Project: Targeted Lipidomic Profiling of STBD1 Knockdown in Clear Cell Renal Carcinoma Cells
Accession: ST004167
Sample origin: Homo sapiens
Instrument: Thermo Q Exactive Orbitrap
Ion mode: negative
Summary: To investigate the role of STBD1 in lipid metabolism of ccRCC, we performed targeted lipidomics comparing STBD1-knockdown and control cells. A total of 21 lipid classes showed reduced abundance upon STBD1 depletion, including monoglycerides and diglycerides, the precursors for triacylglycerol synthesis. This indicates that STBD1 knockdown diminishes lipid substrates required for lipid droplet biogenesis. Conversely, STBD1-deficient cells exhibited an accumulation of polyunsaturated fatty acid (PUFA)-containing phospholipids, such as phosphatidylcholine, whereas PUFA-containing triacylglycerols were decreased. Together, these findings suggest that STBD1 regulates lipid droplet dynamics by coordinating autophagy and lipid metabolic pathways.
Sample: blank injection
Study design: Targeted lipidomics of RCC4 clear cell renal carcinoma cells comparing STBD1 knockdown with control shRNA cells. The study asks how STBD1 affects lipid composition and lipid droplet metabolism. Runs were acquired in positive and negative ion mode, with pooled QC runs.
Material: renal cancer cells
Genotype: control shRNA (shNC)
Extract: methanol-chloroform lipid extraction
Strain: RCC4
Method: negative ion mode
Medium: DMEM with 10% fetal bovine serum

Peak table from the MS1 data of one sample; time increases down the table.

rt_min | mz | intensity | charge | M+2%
14.14 | 642.838 | 1.3e4 | - | -
14.14 | 257.140 | 1.3e4 | - | -
14.17 | 776.815 | 2.0e4 | - | -
14.17 | 730.821 | 1.5e4 | - | -
14.19 | 248.985 | 2.5e4 | - | -
14.22 | 241.108 | 1.1e4 | - | -
14.22 | 698.798 | 1.0e4 | - | -
14.31 | 722.668 | 9.6e4 | - | -
14.31 | 712.639 | 9.0e4 | - | -
14.31 | 784.829 | 1.2e4 | - | -
14.33 | 886.736 | 9.8e4 | 1 | -
14.33 | 876.709 | 5.0e4 | 1 | -
14.33 | 982.794 | 4.6e4 | - | -
14.33 | 833.795 | 3.0e4 | - | -
14.33 | 372.903 | 1.3e4 | - | -
14.33 | 614.840 | 1.3e4 | - | -
14.33 | 464.879 | 1.3e4 | - | -
14.33 | 599.872 | 1.2e4 | - | -
14.33 | 229.108 | 1.1e4 | - | -
14.33 | 312.885 | 1.1e4 | - | -
14.33 | 335.892 | 1.0e4 | - | -
14.33 | 497.139 | 1.0e4 | - | -
14.36 | 764.639 | 6.5e4 | - | -
14.36 | 788.545 | 1.9e4 | - | -
14.36 | 531.884 | 1.8e4 | - | -
14.36 | 511.885 | 1.5e4 | - | -
14.36 | 908.778 | 1.3e4 | - | -
14.36 | 986.794 | 1.3e4 | - | -
14.36 | 501.862 | 1.2e4 | - | -
14.36 | 285.171 | 1.2e4 | - | -
14.36 | 332.922 | 1.1e4 | - | -
14.36 | 325.203 | 1.1e4 | - | -
14.36 | 281.854 | 1.1e4 | - | -
14.36 | 702.877 | 1.0e4 | - | -
14.36 | 633.823 | 1.0e4 | - | -
14.39 | 785.540 | 3.3e4 | - | -
14.39 | 980.772 | 1.7e4 | - | -
14.39 | 471.333 | 1.5e4 | - | -
14.39 | 579.873 | 1.5e4 | - | -
14.39 | 576.865 | 1.3e4 | - | -
14.39 | 210.077 | 1.1e4 | - | -
14.39 | 208.098 | 1.1e4 | - | -
14.39 | 725.877 | 1.0e4 | - | -
14.41 | 708.828 | 3.0e4 | - | -
14.41 | 396.892 | 1.8e4 | - | -
14.41 | 574.850 | 1.6e4 | - | -
14.41 | 756.664 | 1.5e4 | - | -
14.41 | 854.831 | 1.5e4 | - | -
14.41 | 741.864 | 1.3e4 | - | -
14.44 | 766.694 | 1.9e4 | - | -
14.44 | 474.310 | 1.8e4 | - | -
14.44 | 488.886 | 1.4e4 | - | -
14.44 | 388.859 | 1.1e4 | - | -
14.44 | 269.140 | 1.0e4 | - | -
14.47 | 740.679 | 3.0e4 | 1 | -
14.47 | 766.786 | 1.1e4 | - | -
14.47 | 226.967 | 1.0e4 | - | -
14.49 | 742.573 | 2.3e4 | - | -
14.49 | 307.923 | 1.0e4 | - | -
14.52 | 725.642 | 4.8e4 | - | -
14.52 | 822.630 | 3.7e4 | - | -
14.52 | 738.663 | 3.0e4 | - | -
14.52 | 728.634 | 2.9e4 | - | -
14.52 | 744.571 | 2.2e4 | - | -
14.55 | 842.666 | 1.2e4 | - | -
14.55 | 386.863 | 1.1e4 | - | -
14.57 | 365.888 | 1.4e4 | - | -
14.57 | 200.940 | 1.2e4 | - | -
14.57 | 598.856 | 1.2e4 | - | -
14.57 | 496.833 | 1.1e4 | - | -
14.60 | 248.987 | 2.6e4 | - | -
14.60 | 652.803 | 1.4e4 | - | -
14.60 | 720.792 | 1.2e4 | - | -
14.60 | 768.786 | 1.0e4 | - | -
14.66 | 243.953 | 4.7e4 | - | -
14.66 | 669.620 | 2.9e4 | - | -
14.66 | 832.760 | 1.3e4 | - | -
14.66 | 395.909 | 1.1e4 | - | -
14.68 | 1013.779 | 1.5e4 | 1 | -
14.68 | 783.442 | 1.3e4 | - | -
14.71 | 844.802 | 1.5e4 | - | -
14.71 | 698.799 | 1.2e4 | - | -
14.74 | 750.814 | 1.1e4 | - | -
14.74 | 207.066 | 1.0e4 | - | -
14.77 | 789.725 | 8.2e4 | - | -
14.77 | 913.730 | 3.5e4 | 1 | -
14.77 | 918.716 | 2.1e4 | 1 | -
14.77 | 682.827 | 1.1e4 | - | -
14.77 | 259.816 | 1.1e4 | - | -
14.79 | 700.639 | 4.6e4 | - | -
14.79 | 1039.796 | 1.7e4 | 1 | -
14.79 | 304.915 | 1.2e4 | - | -
14.79 | 710.826 | 1.1e4 | - | -
14.82 | 986.701 | 1.3e4 | - | -
14.85 | 944.733 | 5.5e4 | 1 | 23
14.85 | 754.693 | 2.7e4 | - | -
14.85 | 226.963 | 2.0e4 | - | -
14.85 | 1012.722 | 1.9e4 | 1 | -
14.85 | 443.302 | 1.6e4 | - | -
14.85 | 970.749 | 1.2e4 | - | -
14.88 | 924.668 | 2.3e4 | - | -
14.88 | 684.758 | 1.1e4 | - | -
14.90 | 739.658 | 1.1e5 | - | -
14.90 | 856.680 | 7.8e4 | 1 | 23
14.90 | 756.589 | 3.8e4 | - | -
14.90 | 784.705 | 2.8e4 | - | -
14.90 | 802.485 | 1.3e4 | - | -
14.93 | 453.941 | 1.1e4 | - | -
14.93 | 289.130 | 1.1e4 | - | -
14.96 | 289.886 | 1.2e4 | - | -
14.96 | 516.827 | 1.1e4 | - | -
14.98 | 715.454 | 2.3e4 | - | -
14.98 | 766.787 | 1.3e4 | - | -
15.01 | 662.831 | 1.9e4 | - | -
15.01 | 948.775 | 1.5e4 | - | -
15.04 | 982.786 | 3.1e4 | 1 | -
15.04 | 850.785 | 2.1e4 | 1 | -
15.04 | 328.904 | 1.3e4 | - | -
15.04 | 867.810 | 1.0e4 | - | -
15.07 | 358.861 | 1.4e4 | - | -
15.07 | 501.861 | 1.1e4 | - | -
15.07 | 307.852 | 1.1e4 | - | -
15.07 | 491.360 | 1.1e4 | - | -
15.09 | 1371.934 | 1.8e4 | - | -
15.09 | 918.807 | 1.6e4 | - | -
15.09 | 433.875 | 1.3e4 | - | -
15.09 | 869.714 | 1.1e4 | - | -
15.09 | 711.838 | 1.1e4 | - | -
15.12 | 1397.950 | 2.5e4 | 1 | -
15.12 | 564.821 | 1.5e4 | - | -
15.12 | 632.809 | 1.4e4 | - | -
15.12 | 830.762 | 1.4e4 | - | -
15.12 | 496.833 | 1.1e4 | - | -
15.12 | 297.208 | 1.0e4 | - | -
15.15 | 714.654 | 1.1e5 | 1 | 27
15.15 | 724.683 | 1.1e5 | 1 | -
15.15 | 741.674 | 4.4e4 | - | -
15.15 | 838.662 | 3.8e4 | - | -
15.15 | 794.726 | 2.2e4 | - | -
15.15 | 784.696 | 2.1e4 | - | -
15.15 | 702.877 | 1.4e4 | - | -
15.15 | 657.889 | 1.1e4 | - | -
15.15 | 584.815 | 1.0e4 | - | -
15.17 | 768.709 | 3.9e4 | - | -
15.17 | 699.498 | 1.1e4 | - | -
15.17 | 331.177 | 1.1e4 | - | -
15.20 | 1423.965 | 3.9e4 | 1 | 44
15.20 | 1445.948 | 2.0e4 | 1 | -
15.20 | 763.577 | 1.5e4 | 1 | -
15.20 | 798.808 | 1.2e4 | - | -
15.23 | 756.665 | 3.4e4 | - | -
15.23 | 766.695 | 2.0e4 | - | -
15.23 | 633.823 | 1.2e4 | - | -
15.23 | 309.208 | 1.2e4 | - | -
15.23 | 665.845 | 1.1e4 | - | -
15.26 | 1450.985 | 3.8e4 | 1 | -
15.26 | 1471.961 | 1.5e4 | 1 | -
15.26 | 307.852 | 1.1e4 | - | -
15.26 | 642.838 | 1.1e4 | - | -
15.26 | 375.910 | 1.1e4 | - | -
15.26 | 562.805 | 1.0e4 | - | -
15.28 | 783.441 | 1.4e4 | - | -
15.28 | 686.755 | 1.3e4 | - | -
15.28 | 386.863 | 1.3e4 | - | -
15.28 | 788.780 | 1.3e4 | - | -
15.28 | 616.771 | 1.2e4 | - | -
15.28 | 735.502 | 1.1e4 | - | -
15.31 | 832.758 | 1.4e4 | - | -
15.34 | 1365.976 | 1.4e4 | - | -
15.34 | 698.799 | 1.3e4 | - | -
15.34 | 219.878 | 1.1e4 | - | -
15.36 | 575.864 | 1.7e4 | - | -
15.36 | 643.851 | 1.4e4 | - | -
15.39 | 325.863 | 2.0e4 | - | -
15.39 | 312.876 | 1.2e4 | - | -
15.39 | 700.797 | 1.1e4 | - | -
15.42 | 647.467 | 7.4e4 | - | -
15.45 | 1373.950 | 2.4e4 | 1 | -
15.45 | 565.835 | 1.2e4 | - | -
15.45 | 972.762 | 1.2e4 | - | -
15.45 | 209.082 | 1.2e4 | - | -
15.47 | 1399.964 | 9.2e4 | 1 | -
15.47 | 1421.947 | 3.7e4 | 1 | -
15.47 | 1402.977 | 1.6e4 | - | -
15.47 | 482.793 | 1.1e4 | - | -
15.47 | 501.825 | 1.1e4 | - | -
15.47 | 852.820 | 1.1e4 | - | -
15.50 | 1447.963 | 6.2e4 | 1 | 53
15.50 | 255.197 | 1.8e4 | - | -
15.50 | 946.747 | 1.5e4 | - | -
15.50 | 910.775 | 1.1e4 | - | -
15.53 | 315.834 | 3.0e4 | - | -
15.53 | 1515.949 | 2.4e4 | 1 | -
15.53 | 1490.939 | 1.5e4 | - | -
15.53 | 340.941 | 1.1e4 | - | -
15.53 | 329.234 | 1.1e4 | - | -
15.55 | 529.869 | 1.2e4 | - | -
15.55 | 699.498 | 1.1e4 | - | -
15.55 | 266.152 | 1.1e4 | - | -
15.55 | 1583.937 | 1.0e4 | - | -
15.58 | 1473.978 | 6.0e4 | 1 | -
15.58 | 253.145 | 1.6e4 | - | -
15.58 | 1532.935 | 1.4e4 | - | -
15.58 | 362.167 | 1.3e4 | - | -
15.64 | 1413.982 | 2.4e4 | 1 | -
15.64 | 381.868 | 1.5e4 | - | -
15.64 | 584.814 | 1.2e4 | - | -
15.64 | 255.124 | 1.2e4 | - | -
15.64 | 1499.994 | 1.1e4 | - | -
15.66 | 908.778 | 1.3e4 | - | -
15.66 | 665.844 | 1.3e4 | - | -
15.66 | 597.857 | 1.2e4 | - | -
15.66 | 214.145 | 1.2e4 | - | -
15.66 | 386.862 | 1.1e4 | - | -
15.69 | 1439.998 | 2.9e4 | 1 | -
15.69 | 698.800 | 1.4e4 | - | -
15.71 | 796.740 | 3.5e4 | - | -
15.71 | 359.208 | 1.4e4 | - | -
15.71 | 200.940 | 1.3e4 | - | -
15.71 | 830.762 | 1.3e4 | - | -
15.71 | 461.882 | 1.2e4 | - | -
15.71 | 298.247 | 1.1e4 | - | -
15.71 | 799.822 | 1.0e4 | - | -
15.74 | 255.922 | 1.2e4 | - | -
15.74 | 716.457 | 1.1e4 | - | -
15.77 | 1376.968 | 2.2e4 | - | -
15.77 | 552.121 | 1.5e4 | - | -
15.77 | 554.118 | 1.2e4 | - | -
15.77 | 918.808 | 1.1e4 | - | -
15.77 | 325.185 | 1.1e4 | - | -
15.79 | 1401.980 | 8.7e4 | 1 | 43
15.79 | 1423.963 | 4.1e4 | 1 | -
15.79 | 257.212 | 1.8e4 | - | -
15.79 | 1491.950 | 1.6e4 | - | -
15.79 | 219.087 | 1.5e4 | - | -
15.79 | 257.139 | 1.4e4 | - | -
15.79 | 488.885 | 1.3e4 | - | -
15.79 | 216.879 | 1.2e4 | - | -
15.79 | 212.911 | 1.1e4 | - | -
15.79 | 281.212 | 1.0e4 | - | -
15.82 | 1449.978 | 9.4e4 | 1 | -
15.82 | 805.625 | 7.5e4 | 1 | 16
15.82 | 1517.966 | 4.3e4 | 1 | -
15.82 | 1543.979 | 4.1e4 | 1 | -
15.82 | 795.595 | 3.2e4 | 1 | 62
15.82 | 1508.941 | 2.0e4 | 1 | -
15.82 | 1585.952 | 1.9e4 | - | -
15.82 | 822.614 | 1.4e4 | - | -
15.82 | 1507.938 | 1.3e4 | - | -
15.82 | 212.785 | 1.1e4 | - | -
15.82 | 239.165 | 1.1e4 | - | -
15.85 | 1475.994 | 1.1e5 | 1 | -
15.85 | 267.848 | 2.9e4 | - | -
15.85 | 248.986 | 2.5e4 | - | -
15.85 | 1534.953 | 2.5e4 | 1 | -
15.85 | 279.857 | 2.1e4 | - | -
15.85 | 1533.951 | 1.6e4 | - | -
15.85 | 564.146 | 1.5e4 | - | -
15.85 | 451.853 | 1.3e4 | - | -
15.85 | 329.234 | 1.1e4 | - | -
15.85 | 253.181 | 1.1e4 | - | -
15.90 | 1481.032 | 2.6e4 | 1 | -
15.90 | 223.839 | 1.8e4 | - | -
15.90 | 522.196 | 1.3e4 | - | -
15.90 | 221.082 | 1.3e4 | - | -
15.93 | 1092.902 | 3.2e4 | 1 | -
15.93 | 1082.872 | 2.1e4 | 1 | 73
15.93 | 564.821 | 1.4e4 | - | -
15.93 | 312.885 | 1.1e4 | - | -
15.93 | 277.145 | 1.0e4 | - | -
15.96 | 1442.012 | 4.1e4 | 1 | -
15.96 | 1415.998 | 2.5e4 | 1 | -
15.96 | 1463.993 | 1.9e4 | 1 | -
15.96 | 327.859 | 1.1e4 | - | -
15.98 | 220.877 | 1.5e4 | - | -
15.98 | 299.187 | 1.4e4 | - | -
15.98 | 587.828 | 1.2e4 | - | -
15.98 | 314.242 | 1.2e4 | - | -
16.01 | 297.171 | 1.3e4 | - | -
16.01 | 653.818 | 1.3e4 | - | -
16.01 | 327.254 | 1.3e4 | - | -
16.04 | 295.228 | 2.3e4 | - | -
16.04 | 270.158 | 1.3e4 | - | -
16.07 | 1425.979 | 6.5e4 | 1 | -
16.07 | 1452.997 | 4.5e4 | - | -
16.07 | 265.851 | 3.1e4 | - | -
16.07 | 497.848 | 1.6e4 | - | -
16.07 | 211.061 | 1.3e4 | - | -
16.07 | 216.934 | 1.2e4 | - | -
16.07 | 225.077 | 1.2e4 | - | -
16.07 | 531.884 | 1.1e4 | - | -
16.09 | 1478.009 | 6.8e4 | 1 | 53
16.09 | 1545.996 | 2.9e4 | 1 | -
16.09 | 1377.980 | 2.5e4 | 1 | -
16.09 | 824.770 | 2.5e4 | - | -
16.09 | 1519.979 | 2.2e4 | 1 | -
16.09 | 1493.967 | 2.2e4 | 1 | -
16.09 | 299.223 | 1.8e4 | - | -
16.09 | 241.108 | 1.6e4 | - | -
16.09 | 1614.987 | 1.3e4 | - | -
16.09 | 219.878 | 1.3e4 | - | -
16.09 | 1536.970 | 1.3e4 | - | -
16.09 | 1400.966 | 1.2e4 | - | -
16.09 | 1483.941 | 1.2e4 | - | -
16.09 | 677.504 | 1.0e4 | - | -
16.12 | 1265.981 | 1.3e4 | - | -
16.17 | 511.853 | 1.2e4 | - | -
16.20 | 548.783 | 2.2e4 | - | -
16.20 | 562.149 | 1.7e4 | - | -
16.20 | 684.758 | 1.5e4 | - | -
16.20 | 702.516 | 1.5e4 | - | -
16.20 | 783.442 | 1.3e4 | - | -
16.20 | 811.473 | 1.1e4 | - | -
16.23 | 673.482 | 2.7e4 | - | -
16.23 | 716.842 | 2.6e4 | - | -
16.23 | 307.852 | 1.4e4 | - | -
16.23 | 275.114 | 1.1e4 | - | -
16.25 | 232.915 | 2.0e4 | - | -
16.25 | 225.113 | 2.0e4 | - | -
16.25 | 230.049 | 1.9e4 | - | -
16.25 | 255.124 | 1.6e4 | - | -
16.25 | 454.928 | 1.2e4 | - | -
16.25 | 230.956 | 1.2e4 | - | -
16.25 | 390.881 | 1.2e4 | - | -
16.25 | 332.922 | 1.1e4 | - | -
16.25 | 254.917 | 1.1e4 | - | -
16.28 | 236.105 | 1.0e5 | - | -
16.28 | 361.164 | 8.9e4 | - | -
16.28 | 294.179 | 8.6e4 | - | -
16.28 | 381.280 | 4.7e4 | - | -
16.28 | 239.903 | 3.8e4 | - | -
16.28 | 248.986 | 2.3e4 | - | -
16.28 | 254.926 | 2.0e4 | - | -
16.28 | 1121.938 | 1.9e4 | - | -
16.28 | 375.878 | 1.8e4 | - | -
16.28 | 231.871 | 1.8e4 | - | -
16.28 | 229.181 | 1.8e4 | - | -
16.28 | 309.172 | 1.6e4 | - | -
16.28 | 212.092 | 1.4e4 | - | -
16.28 | 287.223 | 1.4e4 | - | -
16.28 | 429.281 | 1.2e4 | - | -
16.28 | 804.577 | 1.2e4 | - | -
16.28 | 299.961 | 1.2e4 | - | -
16.28 | 204.980 | 1.2e4 | - | -
16.28 | 271.155 | 1.1e4 | - | -
16.28 | 218.778 | 1.0e4 | - | -
16.30 | 211.097 | 2.6e4 | - | -
16.30 | 289.130 | 1.3e4 | - | -
16.30 | 251.092 | 1.3e4 | - | -
16.30 | 497.139 | 1.2e4 | - | -
16.30 | 1465.968 | 1.2e4 | - | -
16.30 | 269.140 | 1.1e4 | - | -
16.30 | 222.158 | 1.1e4 | - | -
16.30 | 522.915 | 1.0e4 | - | -
16.33 | 584.814 | 1.2e4 | - | -
16.33 | 496.833 | 1.1e4 | - | -
16.33 | 327.859 | 1.1e4 | - | -
16.36 | 1432.027 | 7.4e4 | 1 | 36
16.36 | 1459.047 | 3.3e4 | - | -
16.36 | 317.831 | 1.9e4 | - | -
16.36 | 517.843 | 1.9e4 | - | -
16.36 | 1481.030 | 1.8e4 | - | -
16.36 | 325.907 | 1.3e4 | - | -
16.38 | 706.813 | 3.4e4 | - | -
16.38 | 552.121 | 2.1e4 | - | -
16.38 | 784.829 | 1.7e4 | - | -
16.38 | 752.745 | 1.5e4 | - | -
16.38 | 672.860 | 1.3e4 | - | -
16.38 | 597.857 | 1.3e4 | - | -
16.38 | 219.878 | 1.3e4 | - | -
16.38 | 461.882 | 1.3e4 | - | -
16.38 | 918.805 | 1.2e4 | - | -
16.41 | 340.237 | 1.5e4 | - | -
16.41 | 504.848 | 1.3e4 | - | -
16.41 | 212.911 | 1.1e4 | - | -
16.41 | 647.860 | 1.0e4 | - | -
16.44 | 648.855 | 3.1e4 | - | -
16.44 | 694.787 | 3.0e4 | - | -
16.44 | 754.742 | 1.5e4 | - | -
16.44 | 630.812 | 1.4e4 | - | -
16.44 | 860.848 | 1.4e4 | - | -
16.44 | 908.778 | 1.3e4 | - | -
16.44 | 297.823 | 1.2e4 | - | -
16.44 | 509.812 | 1.0e4 | - | -
16.46 | 345.192 | 1.3e4 | - | -
16.49 | 570.838 | 6.6e4 | - | -
16.49 | 638.825 | 4.3e4 | - | -
16.49 | 527.872 | 2.8e4 | - | -
16.49 | 516.826 | 1.5e4 | - | -
16.49 | 493.242 | 1.4e4 | - | -
16.49 | 209.082 | 1.3e4 | - | -
16.49 | 443.302 | 1.2e4 | - | -
16.51 | 558.812 | 4.2e4 | - | -
16.51 | 762.774 | 2.1e4 | - | -
16.51 | 554.118 | 1.4e4 | - | -
16.51 | 354.914 | 1.2e4 | - | -
16.54 | 257.939 | 1.9e4 | - | -
16.54 | 720.790 | 1.3e4 | - | -
16.54 | 240.871 | 1.3e4 | - | -
16.54 | 608.739 | 1.2e4 | - | -
